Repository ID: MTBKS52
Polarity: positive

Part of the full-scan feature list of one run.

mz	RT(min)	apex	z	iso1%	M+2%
576.542	17.69	6.2e1	-	-	-
660.637	17.69	4.9e1	-	-	-
676.666	17.69	4.9e1	-	-	-
158.965	17.69	4.9e1	-	-	-
644.599	17.69	4.7e1	-	-	-
520.482	17.69	3.5e1	-	-	-
662.649	17.70	5.3e1	-	-	-
540.541	17.70	4.8e1	-	-	-
666.668	17.70	3.0e1	-	-	-
445.307	17.70	3.0e1	-	-	-
696.655	17.70	2.9e1	-	-	-
645.613	17.70	2.2e1	-	-	-
686.433	17.70	1.2e1	-	-	-
438.399	17.70	1.0e1	-	-	-
588.537	17.71	4.5e1	-	-	-
614.543	17.71	4.5e1	-	-	-
658.617	17.71	3.8e1	-	-	-
637.646	17.71	3.3e1	-	-	-
645.601	17.71	3.2e1	-	-	-
724.669	17.71	1.3e1	-	-	-
562.529	17.72	5.6e1	-	-	-
357.259	17.72	4.5e1	-	-	-
520.478	17.72	4.1e1	-	-	-
617.572	17.72	3.9e1	-	-	-
688.657	17.72	3.3e1	-	-	-
533.482	17.72	2.4e1	-	-	-
473.335	17.72	2.1e1	-	-	-
560.505	17.72	4.8e1	-	-	-
664.662	17.72	4.5e1	1	48	-
704.692	17.72	3.3e1	-	-	-
698.630	17.72	2.2e1	-	-	-
339.352	17.72	1.5e1	-	-	-
250.178	17.72	1.1e1	-	-	-
602.563	17.73	5.1e1	-	-	-
635.618	17.73	3.9e1	-	-	-
549.515	17.73	3.6e1	-	-	-
600.551	17.73	2.7e1	-	-	-
639.653	17.73	2.3e1	-	-	-
217.104	17.73	2.3e1	-	-	-
568.570	17.74	5.9e1	-	-	-
338.336	17.74	4.8e1	-	-	-
554.558	17.74	4.6e1	-	-	-
677.680	17.74	3.4e1	-	-	-
129.989	17.74	3.1e1	-	-	-
577.533	17.74	3.1e1	-	-	-
537.506	17.74	3.1e1	-	-	-
551.522	17.74	3.0e1	-	-	-
217.099	17.74	2.8e1	-	-	-
391.282	17.74	1.8e1	-	-	-
394.343	17.74	1.6e1	-	-	-
652.665	17.75	3.7e1	-	-	-
565.534	17.75	3.6e1	-	-	-
546.486	17.75	3.5e1	-	-	-
506.456	17.75	3.0e1	-	-	-
496.476	17.75	2.8e1	-	-	-
494.472	17.75	2.4e1	-	-	-
584.497	17.75	2.4e1	-	-	-
492.439	17.75	2.0e1	-	-	-
463.388	17.75	1.3e1	-	-	-
538.522	17.76	6.0e1	-	-	-
609.607	17.76	4.4e1	-	-	-
519.459	17.76	2.4e1	-	-	-
673.637	17.76	2.3e1	-	-	-
542.438	17.76	1.8e1	-	-	-
512.389	17.76	1.7e1	-	-	-
646.617	17.77	5.4e1	-	-	-
569.570	17.77	3.6e1	-	-	-
445.320	17.77	2.7e1	-	-	-
518.456	17.77	2.7e1	-	-	-
509.482	17.77	2.2e1	-	-	-
689.667	17.77	1.7e1	-	-	-
464.412	17.77	1.5e1	-	-	-
610.621	17.77	6.1e1	-	-	-
650.649	17.77	4.4e1	-	-	-
638.653	17.77	4.1e1	-	-	-
623.626	17.77	3.7e1	-	-	-
443.343	17.77	3.1e1	-	-	-
690.693	17.77	3.0e1	-	-	-
593.588	17.77	3.0e1	-	-	-
670.615	17.77	3.0e1	-	-	-
406.323	17.77	2.6e1	-	-	-
663.661	17.77	2.1e1	-	-	-
399.308	17.77	2.0e1	-	-	-
232.011	17.77	1.7e1	-	-	-
583.596	17.78	3.2e1	-	-	-
684.634	17.78	2.9e1	-	-	-
661.633	17.78	2.6e1	-	-	-
662.656	17.80	5.7e1	-	-	-
484.818	17.81	6.1e1	-	-	-
121.959	17.82	5.3e1	-	-	-
564.707	17.82	3.8e1	-	-	-
107.963	17.82	3.7e1	-	-	-
504.716	17.82	2.9e1	-	-	-
375.793	17.83	5.9e1	-	-	-
178.991	17.83	3.7e1	-	-	-
358.809	17.83	6.1e1	-	-	-
183.970	17.83	5.9e1	-	-	-
370.829	17.83	4.5e1	-	-	-
240.890	17.83	3.0e1	-	-	-
157.999	17.83	2.7e1	-	-	-
124.960	17.84	3.2e1	-	-	-
163.990	17.84	3.1e1	-	-	-
239.890	17.85	5.8e1	-	-	-
139.467	17.86	1.8e1	-	-	-
126.964	17.87	3.6e1	-	-	-
110.518	17.87	3.1e1	-	-	-
313.813	17.88	4.2e1	-	-	-
341.805	17.88	3.5e1	-	-	-
592.629	17.88	1.4e1	-	-	-
515.705	17.88	1.2e1	-	-	-
174.951	17.88	4.9e1	-	-	-
429.737	17.88	1.7e1	-	-	-
133.929	17.89	4.8e1	-	-	-
293.854	17.89	4.7e1	-	-	-
348.778	17.89	2.4e1	-	-	-
102.089	17.90	1.3e1	-	-	-
387.804	17.91	1.8e1	-	-	-
420.786	17.92	2.4e1	-	-	-
109.020	17.92	2.2e1	-	-	-
229.872	17.92	1.4e1	-	-	-
108.959	17.92	1.4e1	-	-	-
112.957	17.93	5.5e1	-	-	-
145.931	17.93	4.2e1	-	-	-
156.966	17.93	4.1e1	-	-	-
271.885	17.93	2.1e1	-	-	-
151.954	17.93	1.9e1	-	-	-
180.991	17.94	1.8e1	-	-	-
273.890	17.94	1.4e1	-	-	-
494.810	17.94	3.6e1	-	-	-
137.987	17.94	3.5e1	-	-	-
152.999	17.94	2.9e1	-	-	-
138.992	17.94	2.5e1	-	-	-
110.962	17.94	1.2e1	-	-	-
299.907	17.95	4.4e1	-	-	-
183.992	17.95	2.8e1	-	-	-
127.966	17.95	2.4e1	-	-	-
375.789	17.95	1.7e1	-	-	-
156.969	17.96	4.6e1	-	-	-
146.974	17.96	3.1e1	-	-	-
270.886	17.97	4.3e1	-	-	-
126.960	17.97	3.0e1	-	-	-
187.958	17.97	1.7e1	-	-	-
305.893	17.97	1.7e1	-	-	-
358.814	17.97	1.2e1	-	-	-
110.520	17.98	3.9e1	-	-	-
139.003	17.98	2.0e1	-	-	-
294.857	17.98	1.8e1	-	-	-
409.781	17.98	1.4e1	-	-	-
293.862	17.98	1.3e1	-	-	-
223.993	17.99	1.8e1	-	-	-
148.473	17.99	1.4e1	-	-	-
117.936	17.99	2.9e1	-	-	-
525.704	17.99	2.1e1	-	-	-
306.893	17.99	1.1e1	-	-	-
153.947	17.99	1.0e1	-	-	-
184.980	18.00	4.2e1	-	-	-
304.891	18.01	5.2e1	-	-	-
273.884	18.01	1.2e1	-	-	-
112.521	18.01	1.1e1	-	-	-
598.636	18.02	1.1e1	-	-	-
208.937	18.02	1.0e1	-	-	-
140.957	18.03	3.5e1	-	-	-
206.430	18.03	1.2e1	-	-	-
480.719	18.04	4.0e1	-	-	-
288.886	18.05	2.5e1	-	-	-
125.470	18.05	1.1e1	-	-	-
275.892	18.05	5.7e1	-	-	-
145.933	18.05	3.1e1	-	-	-
244.864	18.05	2.9e1	-	-	-
597.645	18.05	2.6e1	-	-	-
263.866	18.06	4.1e1	-	-	-
131.970	18.06	2.2e1	-	-	-
285.896	18.06	2.2e1	-	-	-
410.784	18.07	1.5e1	-	-	-
409.788	18.07	1.4e1	-	-	-
276.894	18.08	3.7e1	-	-	-
299.900	18.08	2.1e1	-	-	-
361.792	18.08	1.7e1	-	-	-
136.456	18.08	1.4e1	-	-	-
199.988	18.08	1.3e1	-	-	-
291.865	18.08	1.2e1	-	-	-
112.959	18.09	4.6e1	-	-	-
185.916	18.10	1.6e1	-	-	-
242.888	18.10	1.2e1	-	-	-
256.886	18.11	2.8e1	-	-	-
110.516	18.11	2.8e1	-	-	-
149.956	18.11	2.3e1	-	-	-
213.887	18.11	1.0e1	-	-	-
318.798	18.12	3.0e1	-	-	-
141.001	18.12	1.6e1	-	-	-
263.863	18.13	4.5e1	-	-	-
480.714	18.14	2.8e1	-	-	-
449.795	18.14	1.0e1	-	-	-
262.865	18.15	2.4e1	-	-	-
100.509	18.15	2.2e1	-	-	-
238.367	18.15	1.4e1	-	-	-
102.090	18.15	1.3e1	-	-	-
482.710	18.16	1.2e1	-	-	-
217.859	18.16	2.2e1	-	-	-
126.958	18.16	1.9e1	-	-	-
117.930	18.16	1.7e1	-	-	-
201.004	18.17	3.3e1	-	-	-
149.950	18.17	1.8e1	-	-	-
406.791	18.17	1.7e1	-	-	-
525.702	18.17	1.0e1	-	-	-
305.895	18.18	2.5e1	-	-	-
117.956	18.18	1.9e1	-	-	-
112.017	18.18	1.8e1	-	-	-
247.874	18.19	2.2e1	-	-	-
115.967	18.20	5.0e1	-	-	-
303.884	18.20	3.2e1	-	-	-
509.719	18.20	2.3e1	-	-	-
262.854	18.20	1.8e1	-	-	-
201.007	18.21	3.2e1	-	-	-
304.892	18.21	2.6e1	-	-	-
248.855	18.21	1.2e1	-	-	-
235.872	18.22	1.7e1	-	-	-
259.886	18.23	2.8e1	-	-	-
512.817	18.23	1.6e1	-	-	-
126.968	18.24	1.9e1	-	-	-
185.983	18.25	3.1e1	-	-	-
293.849	18.25	1.1e1	-	-	-
414.743	18.26	1.0e1	-	-	-
131.972	18.27	1.4e1	-	-	-
137.963	18.27	1.1e1	-	-	-
145.931	18.28	3.7e1	-	-	-
112.018	18.28	1.1e1	-	-	-
408.782	18.31	4.4e1	-	-	-
201.006	18.31	1.6e1	-	-	-
143.959	18.32	5.5e1	-	-	-
142.959	18.33	6.1e1	-	-	-
277.909	18.34	1.1e1	-	-	-
276.895	18.35	1.7e1	-	-	-
262.862	18.35	1.5e1	-	-	-
156.964	18.35	1.0e1	-	-	-
182.980	18.37	5.6e1	-	-	-
154.999	18.37	5.1e1	-	-	-
111.968	18.37	2.7e1	-	-	-
291.859	18.38	1.1e1	-	-	-
256.891	18.38	1.7e1	-	-	-
135.949	18.39	2.2e1	-	-	-
107.953	18.39	1.1e1	-	-	-
139.963	18.40	6.1e1	-	-	-
145.933	18.40	3.7e1	-	-	-
275.888	18.43	1.3e1	-	-	-
186.955	18.43	3.7e1	-	-	-
241.888	18.43	2.6e1	-	-	-
143.960	18.44	4.5e1	-	-	-
112.959	18.44	1.6e1	-	-	-
102.091	18.45	1.5e1	-	-	-
107.955	18.46	1.6e1	-	-	-
159.968	18.47	3.6e1	-	-	-
111.016	18.47	1.3e1	-	-	-
135.944	18.48	3.4e1	-	-	-
303.879	18.48	1.8e1	-	-	-
117.935	18.49	3.7e1	-	-	-
112.963	18.49	1.7e1	-	-	-
262.858	18.49	1.6e1	-	-	-
140.955	18.52	1.2e1	-	-	-
453.778	18.53	1.5e1	-	-	-
287.879	18.54	1.2e1	-	-	-
102.088	18.55	1.6e1	-	-	-
184.982	18.55	1.2e1	-	-	-
135.948	18.56	3.4e1	-	-	-
100.933	18.56	2.1e1	-	-	-
145.932	18.57	4.5e1	-	-	-
246.863	18.57	4.2e1	-	-	-
263.865	18.57	2.7e1	-	-	-
193.919	18.57	1.1e1	-	-	-
115.961	18.58	1.1e1	-	-	-
117.934	18.59	3.8e1	-	-	-
107.951	18.62	2.4e1	-	-	-
235.868	18.63	1.5e1	-	-	-
139.028	18.63	1.2e1	-	-	-
287.889	18.63	1.2e1	-	-	-
116.949	18.63	1.1e1	-	-	-
142.963	18.65	4.0e1	-	-	-
146.937	18.65	2.8e1	-	-	-
112.959	18.65	1.0e1	-	-	-
182.973	18.66	2.7e1	-	-	-
453.778	18.67	1.8e1	-	-	-
163.945	18.67	1.4e1	-	-	-
246.857	18.68	3.0e1	-	-	-
155.002	18.68	2.8e1	-	-	-
128.950	18.69	4.2e1	-	-	-
186.953	18.69	3.0e1	-	-	-
102.087	18.70	1.7e1	-	-	-
117.936	18.71	4.6e1	-	-	-
512.832	18.71	1.0e1	-	-	-
263.859	18.72	1.8e1	-	-	-
241.884	18.75	2.3e1	-	-	-
154.998	18.76	2.3e1	-	-	-
100.931	18.76	2.2e1	-	-	-
114.969	18.76	2.0e1	-	-	-
128.952	18.76	4.1e1	-	-	-
146.941	18.77	2.6e1	-	-	-
186.960	18.77	2.2e1	-	-	-
117.933	18.80	4.0e1	-	-	-
159.965	18.82	1.9e1	-	-	-
143.960	18.82	4.5e1	-	-	-
258.887	18.82	2.8e1	-	-	-
111.026	18.82	1.2e1	-	-	-
235.873	18.83	1.2e1	-	-	-
241.887	18.85	1.9e1	-	-	-
107.952	18.87	2.4e1	-	-	-
246.857	18.87	2.2e1	-	-	-
453.779	18.87	1.5e1	-	-	-
163.935	18.89	2.0e1	-	-	-
130.965	18.91	4.4e1	-	-	-
145.933	18.92	4.8e1	-	-	-
114.967	18.92	1.4e1	-	-	-
140.997	18.95	1.0e1	-	-	-
135.944	18.96	4.9e1	-	-	-
258.884	18.98	1.9e1	-	-	-
100.934	18.98	1.9e1	-	-	-
185.986	18.99	1.0e1	-	-	-
139.964	19.01	2.5e1	-	-	-
135.948	19.04	4.5e1	-	-	-
114.972	19.04	1.3e1	-	-	-
262.866	19.06	1.1e1	-	-	-
100.931	19.08	1.7e1	-	-	-
186.958	19.09	2.0e1	-	-	-
160.984	19.09	1.5e1	-	-	-
163.943	19.10	1.7e1	-	-	-
142.964	19.12	2.3e1	-	-	-
186.954	19.13	2.3e1	-	-	-
130.967	19.14	2.8e1	-	-	-
107.950	19.14	2.5e1	-	-	-
160.983	19.14	1.4e1	-	-	-
262.858	19.15	1.5e1	-	-	-
142.960	19.18	2.2e1	-	-	-
159.963	19.18	1.5e1	-	-	-
107.948	19.20	2.1e1	-	-	-
163.937	19.21	1.9e1	-	-	-
158.961	19.22	5.5e1	-	-	-
185.984	19.23	1.1e1	-	-	-
102.091	19.26	2.0e1	-	-	-
246.862	19.26	1.1e1	-	-	-
155.001	19.30	1.9e1	-	-	-
258.885	19.31	1.7e1	-	-	-
159.962	19.31	1.6e1	-	-	-
160.986	19.31	1.0e1	-	-	-
117.937	19.33	4.9e1	-	-	-
128.952	19.36	3.9e1	-	-	-
163.941	19.36	1.8e1	-	-	-
114.963	19.36	1.2e1	-	-	-
143.958	19.36	3.5e1	-	-	-
145.928	19.37	4.0e1	-	-	-
408.788	19.37	1.3e1	-	-	-
241.880	19.38	1.5e1	-	-	-
158.963	19.39	5.3e1	-	-	-
160.989	19.39	1.5e1	-	-	-
158.960	19.40	6.2e1	-	-	-
186.953	19.42	1.6e1	-	-	-
